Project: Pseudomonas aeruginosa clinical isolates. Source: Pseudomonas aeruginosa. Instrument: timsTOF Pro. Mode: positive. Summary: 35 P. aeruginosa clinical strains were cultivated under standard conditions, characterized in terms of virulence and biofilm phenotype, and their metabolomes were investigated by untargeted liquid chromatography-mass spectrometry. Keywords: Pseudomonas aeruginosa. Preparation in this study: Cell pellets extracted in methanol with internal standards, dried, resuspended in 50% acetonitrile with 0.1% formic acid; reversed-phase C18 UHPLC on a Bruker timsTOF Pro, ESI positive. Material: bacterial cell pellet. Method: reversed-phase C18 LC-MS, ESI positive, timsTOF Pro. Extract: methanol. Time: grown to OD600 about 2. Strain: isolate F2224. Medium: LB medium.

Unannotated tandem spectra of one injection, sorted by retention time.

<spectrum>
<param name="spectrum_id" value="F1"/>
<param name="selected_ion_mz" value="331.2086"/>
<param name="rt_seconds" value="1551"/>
<productMz>115.0563 128.9549 149.0565 157.0901 158.0970 167.0689 178.0776 184.1128 194.1127 215.1033 230.1036 238.1560 253.1788 255.1228 261.1633 285.1451 299.1502 300.8623 301.1636 315.1815 316.1846 331.2094</productMz>
<intensity>63 30 47 65 91 69 93 53 35 71 73 102 69 91 65 77 41 35 53 71 55 999</intensity>
</spectrum>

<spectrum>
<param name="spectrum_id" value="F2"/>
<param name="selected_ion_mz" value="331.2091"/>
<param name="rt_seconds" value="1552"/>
<productMz>57.0711 75.0994 98.9850 134.0961 135.0002 135.0986 144.0814 147.0041 157.0907 158.0976 174.1239 184.1153 184.9740 185.1201 194.1146 209.1208 211.0907 231.1017 258.1251 261.1445 265.0146 271.1564 286.0277 300.1658 316.1956 331.2087</productMz>
<intensity>89 57 59 75 55 73 55 49 83 34 40 32 61 63 51 36 73 83 67 30 45 32 45 51 36 999</intensity>
</spectrum>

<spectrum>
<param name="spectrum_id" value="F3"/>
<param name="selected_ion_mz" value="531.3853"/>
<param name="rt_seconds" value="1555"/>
<productMz>90.9763 107.9674 112.0487 116.0878 180.0995 182.0962 189.1038 197.1149 203.0788 222.1237 223.1364 236.1429 253.1792 255.1905 264.1713 268.1774 303.1483 305.2130 307.1848 360.2702 362.9249 364.2938 377.3029 388.3015 405.3364 430.3543 434.3848 487.3971 488.3759 502.4375 515.4455 529.4603 531.3850</productMz>
<intensity>83 47 45 68 21 24 31 23 29 51 29 45 20 31 33 31 25 36 33 23 24 29 28 28 36 28 19 29 19 52 23 103 999</intensity>
</spectrum>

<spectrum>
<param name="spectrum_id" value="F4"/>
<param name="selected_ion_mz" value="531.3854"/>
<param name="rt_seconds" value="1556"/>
<productMz>62.9804 69.0705 70.0683 82.0368 158.9633 160.1114 165.0688 171.0892 177.0379 181.0812 184.1090 185.1164 191.0288 194.0975 196.1113 200.9511 207.0824 222.1298 226.9548 246.1248 252.1728 262.1486 264.1786 296.2331 303.1952 360.2289 375.2884 388.3015 417.3294 446.3757 482.2536 488.2981 502.4371 529.4366 529.4603 531.3839</productMz>
<intensity>44 67 69 71 84 76 67 87 54 53 76 67 45 51 85 62 91 56 58 47 51 45 49 49 51 64 49 45 49 47 45 45 45 58 127 999</intensity>
</spectrum>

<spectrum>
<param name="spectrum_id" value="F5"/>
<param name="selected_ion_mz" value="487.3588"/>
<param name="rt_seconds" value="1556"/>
<productMz>80.9499 81.0185 81.0684 90.9783 94.0262 147.0024 149.0178 158.0324 164.1025 165.1130 168.9838 173.0934 180.1018 185.1160 194.1150 198.1745 204.1383 216.9209 220.0992 227.1764 227.9543 248.1394 261.1328 316.3065 350.1945 353.1841 361.1687 361.2706 375.2853 388.2991 414.3248 445.3657 448.3611 472.3019 485.4555 487.3602</productMz>
<intensity>36 123 41 104 106 23 41 47 53 50 23 53 65 41 70 23 31 54 47 36 30 44 25 25 35 35 34 34 36 43 23 25 44 23 26 999</intensity>
</spectrum>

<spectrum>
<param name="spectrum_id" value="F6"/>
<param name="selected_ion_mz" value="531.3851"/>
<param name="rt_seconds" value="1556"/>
<productMz>90.9748 131.0726 162.1290 180.1186 182.0940 195.1202 198.1264 203.0871 236.1423 258.9622 266.1890 290.1825 294.2163 296.1552 305.2092 317.2170 318.2191 319.2183 320.2274 338.2767 373.2657 398.2851 416.3338 434.3734 460.3931 474.4041 502.4382 529.4509 531.3861</productMz>
<intensity>112 43 37 52 61 68 40 23 38 46 29 71 78 52 23 31 26 31 37 41 34 34 29 69 31 31 51 25 999</intensity>
</spectrum>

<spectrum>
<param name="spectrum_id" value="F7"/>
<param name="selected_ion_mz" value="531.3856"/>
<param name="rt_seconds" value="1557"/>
<productMz>59.0582 90.9761 91.0532 95.0847 134.0887 143.1424 158.0973 158.9628 162.1266 174.1297 190.0683 196.1131 222.1305 226.9504 234.1269 236.1431 258.9602 276.1697 280.1943 290.1744 294.2217 298.2537 318.2245 322.2472 333.2371 336.1733 336.2625 359.2665 362.2809 364.2997 413.2638 463.3718 468.3569 512.4185 529.4649 531.3867</productMz>
<intensity>64 186 62 57 46 90 57 57 59 76 69 53 48 82 48 62 67 53 60 66 41 43 62 62 60 41 57 44 57 46 44 44 57 43 75 999</intensity>
</spectrum>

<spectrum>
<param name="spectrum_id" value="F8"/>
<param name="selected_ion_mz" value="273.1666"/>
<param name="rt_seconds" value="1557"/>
<productMz>62.9282 85.0390 92.0610 99.0826 106.0654 109.0986 130.0404 147.0556 158.0558 159.0663 160.0735 161.0945 172.9928 174.1287 189.0346 205.0863 225.0418 230.0951 255.0583 273.1673</productMz>
<intensity>41 84 72 82 72 45 70 57 49 49 68 70 106 55 68 70 61 35 57 999</intensity>
</spectrum>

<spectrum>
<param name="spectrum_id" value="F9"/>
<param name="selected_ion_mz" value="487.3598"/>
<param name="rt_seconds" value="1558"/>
<productMz>67.0025 80.9487 81.0165 90.9752 103.0136 108.0435 135.1020 150.0942 154.0645 158.1541 165.1140 170.0961 175.0309 182.0960 191.0757 194.0950 194.1147 195.1131 209.1187 217.0456 221.1185 232.1160 235.1369 261.1512 264.0848 265.1797 290.1692 318.2219 346.2503 400.2039 415.3208 427.2715 445.1970 471.2863 485.4898 487.3599</productMz>
<intensity>55 46 49 91 30 98 56 58 64 42 39 37 45 39 36 50 96 42 55 53 55 40 34 34 43 42 39 33 89 33 36 34 34 34 46 999</intensity>
</spectrum>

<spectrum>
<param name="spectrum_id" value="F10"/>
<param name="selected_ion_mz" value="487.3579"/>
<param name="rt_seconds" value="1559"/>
<productMz>80.9461 81.0185 90.9757 94.0259 116.1090 132.1090 134.0967 140.0689 149.1209 158.9620 165.1125 172.1093 176.0689 193.1068 194.1161 195.1138 204.0887 205.0898 214.1213 216.9191 226.9477 236.1332 302.1948 305.2173 317.1718 330.8665 344.2354 373.2088 375.2822 377.2980 428.3280 447.3523 458.3723 482.7286 485.4959 487.3589</productMz>
<intensity>43 50 48 39 30 60 23 41 23 25 112 30 42 26 230 26 36 36 30 38 26 33 32 50 27 23 43 33 30 29 31 24 27 26 30 999</intensity>
</spectrum>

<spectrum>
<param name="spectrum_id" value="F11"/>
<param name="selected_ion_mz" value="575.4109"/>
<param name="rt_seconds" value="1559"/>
<productMz>87.0438 90.9755 107.0848 158.0934 158.9630 173.1100 183.1048 184.1132 185.1223 186.1277 195.1219 202.1230 210.1264 213.1542 224.1399 230.1959 235.0940 266.1866 273.1438 276.1591 280.2022 282.2219 283.2214 293.2042 296.2333 303.1134 334.2542 337.2689 348.2598 364.2941 382.1498 458.3782 460.4007 504.4602 573.5202 575.4123</productMz>
<intensity>65 76 55 60 76 81 65 97 104 117 97 89 57 94 78 91 94 60 63 70 94 99 110 63 68 57 94 94 63 63 70 65 91 60 159 999</intensity>
</spectrum>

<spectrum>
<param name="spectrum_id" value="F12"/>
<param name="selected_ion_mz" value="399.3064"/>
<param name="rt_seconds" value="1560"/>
<productMz>59.0592 69.0682 81.0179 90.9756 94.0243 101.0691 129.0737 129.0944 144.0828 175.1268 193.1027 194.1149 198.1312 210.1129 236.1278 265.1058 315.1624 333.0886 355.1812 355.2226 384.1747 399.3067</productMz>
<intensity>86 105 155 50 65 52 31 31 69 36 40 38 75 71 42 52 61 61 44 31 52 999</intensity>
</spectrum>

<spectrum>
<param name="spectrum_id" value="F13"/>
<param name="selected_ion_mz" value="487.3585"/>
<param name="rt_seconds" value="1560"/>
<productMz>80.9449 94.0260 122.0571 131.1586 134.0968 147.0018 149.0209 158.9651 162.0533 165.1125 166.1202 194.1144 201.1184 211.1342 222.1266 226.9520 227.9542 236.1426 251.1662 280.1656 283.1610 290.1899 291.1974 306.2436 324.2662 404.3248 414.3097 417.2911 430.3474 433.2106 444.3622 447.3405 457.4297 458.3379 485.3834 487.3626</productMz>
<intensity>50 65 49 55 52 44 80 50 33 56 40 44 42 40 65 32 40 65 60 29 36 49 39 49 34 46 62 40 72 29 56 50 37 47 34 999</intensity>
</spectrum>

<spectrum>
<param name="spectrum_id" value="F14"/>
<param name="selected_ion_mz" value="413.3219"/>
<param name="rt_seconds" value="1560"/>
<productMz>134.1004 140.0685 160.0756 171.0117 191.0304 210.0509 230.1035 278.0418 285.0662 302.2216 313.1890 345.1844 347.2565 413.3212</productMz>
<intensity>83 48 73 58 104 68 66 83 53 46 48 71 48 999</intensity>
</spectrum>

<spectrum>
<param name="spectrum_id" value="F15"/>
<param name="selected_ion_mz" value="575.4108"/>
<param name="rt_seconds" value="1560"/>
<productMz>57.0688 101.0707 145.0856 148.1138 158.1012 158.9572 174.1284 175.1353 187.0895 209.1173 224.1417 225.0792 225.1499 226.9474 240.1697 250.1587 251.1664 266.1863 280.2077 296.2362 297.2382 307.1158 307.2225 326.1611 335.2593 380.3300 406.3476 408.3596 410.3730 420.2545 459.3825 474.4077 520.2669 573.5020 573.5193 575.4116</productMz>
<intensity>51 66 51 51 57 38 47 38 56 38 44 51 51 95 44 44 39 41 38 44 45 41 38 51 45 48 36 47 51 51 54 41 38 50 113 999</intensity>
</spectrum>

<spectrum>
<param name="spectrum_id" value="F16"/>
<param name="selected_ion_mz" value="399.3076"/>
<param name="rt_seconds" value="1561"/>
<productMz>59.0594 81.0175 82.0224 83.0874 90.9776 94.0302 98.0956 101.0717 128.9542 143.0841 147.1142 150.0911 164.1043 166.1179 187.0884 191.0627 193.1049 198.1284 203.0719 228.9537 229.0776 229.1559 258.1302 264.1308 269.1463 291.1440 326.1917 332.1888 339.1859 354.1891 357.2691 369.8336 399.3074</productMz>
<intensity>50 242 37 48 26 41 74 73 45 33 54 41 50 40 23 32 32 41 47 29 40 44 76 26 54 61 25 59 28 48 52 62 999</intensity>
</spectrum>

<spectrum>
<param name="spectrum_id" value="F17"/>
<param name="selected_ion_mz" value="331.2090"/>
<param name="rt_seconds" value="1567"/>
<productMz>55.0525 90.9769 98.9832 117.0583 155.0673 158.0968 174.1260 184.1109 208.1115 210.1226 215.0481 245.0984 258.1304 273.1459 275.1567 299.1533 331.2100</productMz>
<intensity>44 45 59 54 47 173 66 89 66 59 58 49 35 44 37 63 999</intensity>
</spectrum>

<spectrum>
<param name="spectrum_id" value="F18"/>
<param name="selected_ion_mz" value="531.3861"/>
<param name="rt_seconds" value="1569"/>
<productMz>70.0644 81.0715 90.9782 118.0676 121.1031 124.9236 135.0804 151.0381 158.9651 170.0968 174.1259 181.0914 191.0659 195.0992 203.0827 204.0812 205.0399 205.1963 212.1399 226.9537 233.1178 239.1379 264.1781 310.2524 363.2772 404.1535 418.3453 457.2617 460.3890 474.4094 488.3085 489.4106 529.3633 529.3932 529.4520 531.3841</productMz>
<intensity>50 63 36 28 55 40 47 28 47 34 58 52 37 36 59 28 32 25 34 28 29 40 23 52 41 23 30 30 26 40 25 36 28 28 66 999</intensity>
</spectrum>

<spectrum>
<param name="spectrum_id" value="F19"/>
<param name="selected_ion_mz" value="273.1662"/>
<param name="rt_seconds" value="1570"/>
<productMz>95.0852 121.9683 139.0744 166.9912 171.1062 172.9986 173.0769 198.1260 273.1664</productMz>
<intensity>99 46 110 94 71 102 71 69 999</intensity>
</spectrum>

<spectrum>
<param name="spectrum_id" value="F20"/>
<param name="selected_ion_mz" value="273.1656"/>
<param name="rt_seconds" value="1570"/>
<productMz>62.9281 62.9812 78.9755 84.0861 85.0378 177.9687 217.7988 273.1674</productMz>
<intensity>47 55 42 34 37 104 27 999</intensity>
</spectrum>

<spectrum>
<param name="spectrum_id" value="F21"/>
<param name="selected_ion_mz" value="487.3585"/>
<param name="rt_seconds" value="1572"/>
<productMz>80.9482 81.0179 81.0673 90.9767 101.0696 108.0393 139.0186 150.0907 158.9647 161.0823 165.0495 165.1142 176.1416 190.1110 194.1144 200.1404 202.1595 203.0765 209.1074 210.1132 217.0390 218.0463 222.1239 242.1921 261.1075 282.1278 306.2430 339.1919 352.2487 372.2649 374.2944 421.3216 458.3676 472.3949 485.4122 487.3580</productMz>
<intensity>43 53 35 54 38 48 30 58 25 33 42 88 25 43 140 29 29 30 67 28 42 61 48 47 44 35 26 32 39 39 25 45 35 26 25 999</intensity>
</spectrum>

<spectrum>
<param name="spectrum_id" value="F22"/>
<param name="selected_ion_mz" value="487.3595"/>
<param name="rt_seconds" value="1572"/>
<productMz>69.0424 80.9473 81.0168 90.9789 94.0288 149.0179 150.0877 158.9644 159.0406 165.1124 175.0354 176.0672 181.1037 184.1111 192.0978 193.1073 194.1149 211.1135 212.1420 216.9209 217.0413 224.9411 226.9500 238.1051 250.1537 261.1478 267.0056 285.1158 307.2294 314.2088 344.2354 351.2324 428.3304 450.8836 459.3785 487.3600</productMz>
<intensity>25 32 40 57 99 33 67 83 37 148 35 52 24 34 32 46 284 31 53 84 37 30 60 36 30 33 34 36 29 26 25 39 35 25 33 999</intensity>
</spectrum>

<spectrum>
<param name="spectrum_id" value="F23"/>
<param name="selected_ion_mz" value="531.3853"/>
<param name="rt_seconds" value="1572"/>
<productMz>89.0585 90.9759 145.0830 158.0576 158.9631 173.0769 180.0953 181.0872 194.0932 223.1337 233.1204 249.1488 251.1681 256.2057 261.0796 276.1727 280.2094 281.2071 292.2033 319.2936 321.1505 347.2190 351.7751 376.2989 394.0924 405.3148 434.3757 440.3304 448.4008 472.1779 476.4329 489.4302 490.4400 502.3399 529.4507 531.3865</productMz>
<intensity>53 132 33 45 57 50 36 28 42 36 43 24 34 33 24 64 24 29 52 23 33 39 29 36 54 35 25 33 23 34 33 26 29 29 42 999</intensity>
</spectrum>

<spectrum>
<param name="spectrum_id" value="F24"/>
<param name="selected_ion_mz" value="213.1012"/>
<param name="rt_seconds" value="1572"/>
<productMz>71.0486 113.0398 115.0546 127.1117 128.0467 129.0539 130.0653 140.0429 141.0424 142.0604 143.0577 144.0675 144.0829 145.0649 155.0610 161.0688 168.0685 169.0028 169.0757 170.0832 170.7962 171.0877 196.1107 198.0785 199.0817 213.1025</productMz>
<intensity>21 17 37 13 27 20 17 25 31 26 27 22 22 21 69 32 9 12 355 251 9 50 21 228 76 999</intensity>
</spectrum>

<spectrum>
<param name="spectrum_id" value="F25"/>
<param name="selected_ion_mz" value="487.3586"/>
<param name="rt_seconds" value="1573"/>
<productMz>81.0180 83.0476 94.0234 123.0635 150.0928 154.0644 158.9653 165.1118 173.0792 176.0745 181.9461 183.1232 189.0994 194.1156 210.0880 226.9530 229.1772 233.1229 250.1565 251.1707 271.1131 277.1764 315.1406 317.2137 345.1374 360.2668 361.1606 371.2000 420.2726 485.3778 487.3596</productMz>
<intensity>134 61 28 34 46 37 23 120 63 22 46 48 33 243 57 48 58 40 46 39 30 22 37 28 41 40 21 28 34 22 999</intensity>
</spectrum>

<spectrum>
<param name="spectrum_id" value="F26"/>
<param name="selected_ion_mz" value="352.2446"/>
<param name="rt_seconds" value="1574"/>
<productMz>55.0170 67.0046 80.9450 81.0175 82.0196 94.0251 94.0515 100.0493 108.0441 122.0584 123.0413 136.0742 137.0784 150.0887 151.0997 156.1350 159.0402 165.1108 174.0186 181.0824 192.0976 194.1150 195.1159 196.9766 210.1084 223.0938 237.1063 237.1427 247.1678 249.0941 261.1934 263.1711 277.1385 283.0847 295.1562 313.1177</productMz>
<intensity>65 48 50 999 44 322 35 50 33 29 79 86 66 142 45 40 54 204 33 58 117 420 45 33 78 36 68 31 45 33 31 61 69 41 31 30</intensity>
</spectrum>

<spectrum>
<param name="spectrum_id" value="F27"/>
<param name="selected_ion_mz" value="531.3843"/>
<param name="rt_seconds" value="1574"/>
<productMz>82.0271 89.0588 101.0409 124.9621 158.9655 170.0949 171.0601 174.9913 177.1644 185.0712 189.9771 191.0799 203.0812 209.1191 210.1306 258.0781 259.9646 274.1565 280.1542 290.1840 306.2233 307.2254 308.1909 329.1672 334.2541 393.3092 396.1115 402.3136 412.2439 434.3770 477.1354 490.4057 501.3355 502.4386 529.4597 531.3851</productMz>
<intensity>21 22 30 20 60 28 21 24 31 61 30 24 30 39 24 30 27 22 29 40 54 39 43 38 25 32 21 42 40 23 30 24 29 22 85 999</intensity>
</spectrum>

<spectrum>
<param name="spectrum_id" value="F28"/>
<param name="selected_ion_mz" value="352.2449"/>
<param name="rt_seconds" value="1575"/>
<productMz>81.0172 82.0201 90.9760 94.0252 98.9844 108.0405 111.0039 111.0437 122.0590 123.0667 136.0732 149.0706 149.0974 150.0887 163.1088 164.1054 165.1122 166.1149 170.0975 171.0998 177.0956 179.0666 181.0475 181.0837 194.1140 195.1168 210.1073 216.9272 217.0477 217.0794 251.1243 266.2001 279.0279 279.1644 295.1530 333.1702</productMz>
<intensity>999 67 188 329 80 129 69 53 87 51 140 46 87 202 32 44 374 181 41 53 76 126 64 124 886 34 73 55 87 76 83 71 55 60 76 53</intensity>
</spectrum>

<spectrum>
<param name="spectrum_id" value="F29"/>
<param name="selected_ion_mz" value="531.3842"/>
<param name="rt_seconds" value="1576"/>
<productMz>90.9762 134.0950 146.1012 158.9598 183.1788 185.0723 191.0302 197.9783 198.1283 203.0782 226.9535 249.0719 254.1928 268.2054 276.1741 279.1952 289.2694 294.2191 301.1029 301.1334 303.1898 306.2249 319.2211 320.1523 322.2539 329.0615 363.2925 376.2985 391.3098 394.3373 441.0647 487.2702 502.2905 516.4566 529.4557 531.3848</productMz>
<intensity>78 47 65 62 61 71 32 40 24 43 42 43 31 26 26 42 30 23 37 26 34 28 37 19 42 20 26 61 24 34 43 32 32 24 62 999</intensity>
</spectrum>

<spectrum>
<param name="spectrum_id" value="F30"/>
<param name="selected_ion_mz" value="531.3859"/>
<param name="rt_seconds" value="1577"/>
<productMz>46.0366 133.0748 155.1049 158.9595 163.0934 174.1283 184.1132 203.0832 209.1209 214.1530 222.1270 226.9497 245.1067 249.1314 249.1537 260.1292 261.0699 264.1730 277.1801 278.1866 279.1985 290.1898 309.8489 347.0978 360.2676 372.2673 374.2804 383.1830 406.3312 423.3790 469.3145 488.3008 502.4389 529.4540 531.3846</productMz>
<intensity>60 49 31 57 43 48 52 25 43 24 29 44 25 34 38 47 31 38 44 30 26 39 18 20 34 20 23 35 31 28 43 21 38 31 999</intensity>
</spectrum>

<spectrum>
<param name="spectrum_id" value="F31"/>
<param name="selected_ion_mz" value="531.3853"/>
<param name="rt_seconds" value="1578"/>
<productMz>81.0179 90.9792 95.0868 140.1426 158.9642 159.1041 159.9568 178.0675 184.1152 186.9933 189.1549 219.1023 226.1641 226.9271 226.9452 229.1554 249.1520 251.1234 251.1655 260.1235 260.9482 261.2344 262.1618 263.1666 304.2010 311.1409 319.2335 362.2831 432.3499 433.3689 442.2106 448.3912 489.4280 529.4476 529.5624 531.3846</productMz>
<intensity>47 47 48 56 72 23 23 44 45 34 69 32 34 43 30 50 23 30 47 36 30 21 22 63 26 48 32 36 29 45 39 66 28 29 26 999</intensity>
</spectrum>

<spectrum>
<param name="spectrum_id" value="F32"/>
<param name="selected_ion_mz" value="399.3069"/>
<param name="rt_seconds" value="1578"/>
<productMz>72.0432 73.0480 90.9765 94.0245 102.1306 121.0497 136.0754 165.1121 172.1095 183.0981 187.1475 192.0995 199.0985 199.1320 263.0964 280.1578 315.1900 367.1840 399.3087</productMz>
<intensity>104 91 123 85 125 101 37 59 112 125 136 77 91 93 93 59 91 61 999</intensity>
</spectrum>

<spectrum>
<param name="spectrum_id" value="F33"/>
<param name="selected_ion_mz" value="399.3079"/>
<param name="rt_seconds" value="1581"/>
<productMz>55.0530 81.0190 82.0145 86.0057 94.0264 95.0102 101.0693 108.0406 117.0562 158.0955 164.1025 165.1147 166.1297 192.0969 198.1260 217.1042 217.9929 225.1095 230.1867 244.1104 262.0736 332.6940 339.1879 368.3333 369.1950 399.3074</productMz>
<intensity>61 165 49 55 36 56 61 32 32 41 77 94 39 101 66 26 34 46 44 53 90 58 44 29 29 999</intensity>
</spectrum>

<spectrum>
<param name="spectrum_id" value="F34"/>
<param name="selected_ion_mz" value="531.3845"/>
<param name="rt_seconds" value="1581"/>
<productMz>57.0329 90.9771 105.0709 132.0807 158.0956 158.9635 177.1627 198.1283 199.1270 202.1255 209.1190 224.1328 224.1470 225.1432 226.9475 238.1597 248.1403 284.2118 292.1151 298.1707 319.2262 324.2589 329.0508 330.2196 332.2307 376.2937 380.3319 385.2228 390.3141 444.3675 446.3825 463.3000 496.3229 529.4110 529.4556 531.3870</productMz>
<intensity>110 125 89 89 102 80 57 51 42 55 104 80 59 61 74 51 76 76 55 68 49 66 66 72 78 53 61 51 51 59 59 44 87 59 78 999</intensity>
</spectrum>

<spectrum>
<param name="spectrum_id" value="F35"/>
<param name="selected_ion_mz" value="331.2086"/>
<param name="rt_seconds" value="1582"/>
<productMz>103.0370 116.0741 117.0690 156.1188 158.0971 171.1076 174.1259 182.0987 184.1217 194.1169 197.0753 208.1145 216.0791 231.1082 245.1149 274.1547 275.1253 275.1567 283.1196 286.1475 299.1537 301.1720 316.2006 331.2084</productMz>
<intensity>46 82 49 57 51 51 89 40 86 145 42 48 86 40 67 63 36 53 46 84 38 61 46 999</intensity>
</spectrum>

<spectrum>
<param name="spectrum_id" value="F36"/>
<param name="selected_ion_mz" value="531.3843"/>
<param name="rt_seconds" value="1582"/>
<productMz>57.0321 90.9772 98.0945 133.0859 135.1040 158.0968 159.1023 172.1201 173.1201 174.1300 184.1095 189.0148 201.1626 208.1120 223.1301 226.9489 227.1575 249.1512 250.1604 267.1906 268.7420 277.1750 280.2044 294.2212 329.1839 338.2799 348.2270 362.2864 370.1844 392.3307 418.3444 458.3819 474.4093 489.4024 529.4579 531.3857</productMz>
<intensity>66 51 32 63 31 46 58 45 35 46 49 42 24 36 36 28 49 46 28 22 65 48 24 69 20 28 34 25 24 39 31 36 66 28 49 999</intensity>
</spectrum>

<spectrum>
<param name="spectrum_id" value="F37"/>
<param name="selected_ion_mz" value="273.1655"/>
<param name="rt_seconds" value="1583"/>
<productMz>103.9552 144.9799 156.0548 159.0687 172.9866 184.0661 218.9937 231.0649 273.1659</productMz>
<intensity>109 68 64 91 64 41 43 37 999</intensity>
</spectrum>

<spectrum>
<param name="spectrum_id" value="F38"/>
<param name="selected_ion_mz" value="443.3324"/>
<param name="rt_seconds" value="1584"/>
<productMz>59.0608 89.9679 101.0708 151.0348 158.9669 174.1302 188.1030 199.0610 212.0758 220.1108 248.1428 254.1079 258.2145 306.1194 316.2005 443.3331</productMz>
<intensity>20 26 48 33 42 52 48 46 32 35 19 35 35 32 40 999</intensity>
</spectrum>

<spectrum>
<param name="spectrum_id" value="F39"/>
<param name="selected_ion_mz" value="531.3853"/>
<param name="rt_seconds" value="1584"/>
<productMz>69.0694 98.1025 112.0486 158.9689 172.0846 174.1245 182.1009 187.0876 189.1012 202.1597 208.1253 223.1300 224.1400 239.1676 246.1299 258.9670 265.1419 279.1951 282.2152 319.1866 319.2261 321.2485 328.2126 330.3142 345.1956 376.3044 390.3145 402.3197 474.4099 487.4110 489.4102 529.4515 531.3875</productMz>
<intensity>49 47 35 81 44 36 30 23 41 25 18 34 34 42 26 31 38 25 41 34 18 31 37 41 40 25 34 25 20 28 19 57 999</intensity>
</spectrum>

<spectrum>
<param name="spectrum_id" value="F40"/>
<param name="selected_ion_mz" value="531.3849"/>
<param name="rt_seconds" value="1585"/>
<productMz>80.9486 103.0771 150.9964 158.9644 172.1114 194.0947 203.0827 211.1388 224.1427 227.1629 228.1798 236.1400 238.1576 246.1320 255.1885 259.1293 264.1737 274.2479 276.1741 280.1992 292.2074 295.2278 296.6731 305.2101 329.2122 332.2287 350.2804 362.1824 390.3055 413.2667 463.2804 489.2618 529.3322 529.4395 529.4672 531.3856</productMz>
<intensity>73 51 48 76 51 61 56 55 55 46 63 69 60 55 74 81 58 48 43 61 66 51 65 46 50 56 51 68 46 45 43 48 71 45 104 999</intensity>
</spectrum>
